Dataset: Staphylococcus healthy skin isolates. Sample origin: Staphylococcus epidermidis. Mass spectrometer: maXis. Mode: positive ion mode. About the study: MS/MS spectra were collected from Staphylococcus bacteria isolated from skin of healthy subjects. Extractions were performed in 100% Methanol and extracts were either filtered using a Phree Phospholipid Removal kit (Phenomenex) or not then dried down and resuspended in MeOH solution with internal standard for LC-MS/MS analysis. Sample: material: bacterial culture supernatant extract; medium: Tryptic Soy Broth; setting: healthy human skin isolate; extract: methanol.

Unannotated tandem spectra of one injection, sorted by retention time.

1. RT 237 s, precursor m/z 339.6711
strong (>30%): 116.070 257.084 258.049 325.142
medium (5-30%): 86.099 183.150 221.157 224.131 231.098 240.019 240.054 241.053 244.132 251.211 254.085 259.066 259.109 260.089 263.115 265.134 269.066 283.098 283.184 289.176 297.071 325.096 326.147 327.138
weak (<5%): 166.122 212.115 278.044 324.145 328.277 335.130

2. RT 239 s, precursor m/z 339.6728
strong (>30%): 116.070 258.066 325.141
medium (5-30%): 147.075 163.057 178.088 186.113 194.111 212.061 213.059 221.125 223.128 229.084 229.125 231.121 232.118 239.183 240.003 240.021 240.058 241.095 242.162 249.166 258.039 259.060 260.089 266.174 280.141 307.123 325.176 326.134 338.159
weak (<5%): 246.123 254.095 284.088 337.334

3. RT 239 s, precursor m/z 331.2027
strong (>30%): 331.200
medium (5-30%): 116.074 183.062 205.073 232.123 234.159 285.202 289.139 313.208 329.171 329.250
weak (<5%): 109.047 128.105 175.135 190.116 210.109 229.169 245.128 266.062 278.095 285.121 302.141 315.197 329.227

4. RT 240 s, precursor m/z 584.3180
strong (>30%): 183.145 211.142 231.126 259.121 326.208 356.172 360.186
medium (5-30%): 102.048 116.070 155.059 165.054 168.117 183.103 185.164 199.110 211.117 229.154 230.107 242.151 244.131 245.108 251.155 259.041 260.123 285.129 315.147 318.128 325.195 326.157 327.202 328.216 329.160 425.176 443.270 469.256 473.227

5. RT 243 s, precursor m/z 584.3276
strong (>30%): 116.073 229.152 241.149 244.134 245.106 326.208 344.182 360.191
medium (5-30%): 171.049 183.106 184.154 185.127 185.165 193.084 199.101 200.131 213.161 214.164 215.135 217.112 227.137 230.114 231.120 246.084 246.146 247.117 263.121 309.118 323.161 343.195 356.176 357.186 360.150 368.268 467.347 469.260

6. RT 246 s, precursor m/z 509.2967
strong (>30%): 281.147 394.232
medium (5-30%): 116.066 120.081 173.106 181.122 183.149 184.086 210.999 211.156 215.138 217.135 227.113 229.119 229.157 230.119 230.159 244.135 245.115 282.155 326.211 327.191 353.673 358.124 366.231 395.229
weak (<5%): 86.097 118.079 166.098 229.083 255.157 283.105 300.192 312.078 377.191 482.331

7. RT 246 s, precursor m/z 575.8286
strong (>30%): 200.139 228.129 229.151 279.171 342.176 344.181 473.276
medium (5-30%): 116.075 118.084 132.101 133.046 167.123 169.129 183.115 197.159 199.105 199.141 215.089 217.131 224.076 227.092 227.118 230.121 244.135 247.121 251.156 308.200 312.185 330.208 360.193 376.225 413.273 472.259 474.283 566.328 574.296

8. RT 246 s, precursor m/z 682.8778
strong (>30%): 229.155 230.116
medium (5-30%): 129.105 183.148 186.090 187.110 199.105 203.103 213.122 213.164 215.146 219.125 226.128 229.110 230.083 230.161 243.140 244.126 245.088 261.066 262.029 263.147 269.063 272.164 273.141 316.149 326.208 340.169 344.188 355.147 356.222 360.178 365.232 430.231 455.271 463.218

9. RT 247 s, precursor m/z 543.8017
strong (>30%): 116.069 229.156
medium (5-30%): 118.089 120.057 121.044 183.153 190.099 195.048 198.151 207.115 211.144 215.137 218.095 223.102 228.117 231.167 233.148 234.139 244.128 245.101 255.115 256.117 261.139 283.107 315.148 326.207 337.158 342.188 380.179 383.222 385.093 411.139 429.725 438.226 473.275 474.279

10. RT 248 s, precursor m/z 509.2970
strong (>30%): 198.142 229.151 237.132 244.130 280.141 281.151 366.232 380.171 394.232 398.180
medium (5-30%): 86.094 116.075 118.089 132.091 178.070 183.152 203.078 209.143 211.125 211.155 215.154 224.159 232.182 250.135 254.154 257.128 263.088 282.147 285.168 306.116 395.198 407.212 409.120 434.729 490.311 506.175

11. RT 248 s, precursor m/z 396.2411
strong (>30%): 212.118 229.159 280.124 325.121
medium (5-30%): 116.055 120.063 168.077 169.130 173.082 182.072 183.133 185.044 185.065 195.096 207.145 213.119 229.123 230.144 253.186 255.116 258.060 264.146 278.160 281.154 293.218 304.141 308.135 324.212 325.205 353.131 354.176 381.156 386.102 394.089 394.161 394.241

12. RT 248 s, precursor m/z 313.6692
strong (>30%): 116.071 273.134 301.129
medium (5-30%): 160.052 178.062 200.162 206.058 255.126 274.137 302.130
weak (<5%): 111.080 116.033 117.077 121.103 160.028 162.063 173.127 183.131 183.147 185.073 188.043 194.104 198.153 205.070 205.996 207.036 211.140 213.164 217.079 231.090 255.100 257.237 275.138 295.215 296.238 301.071
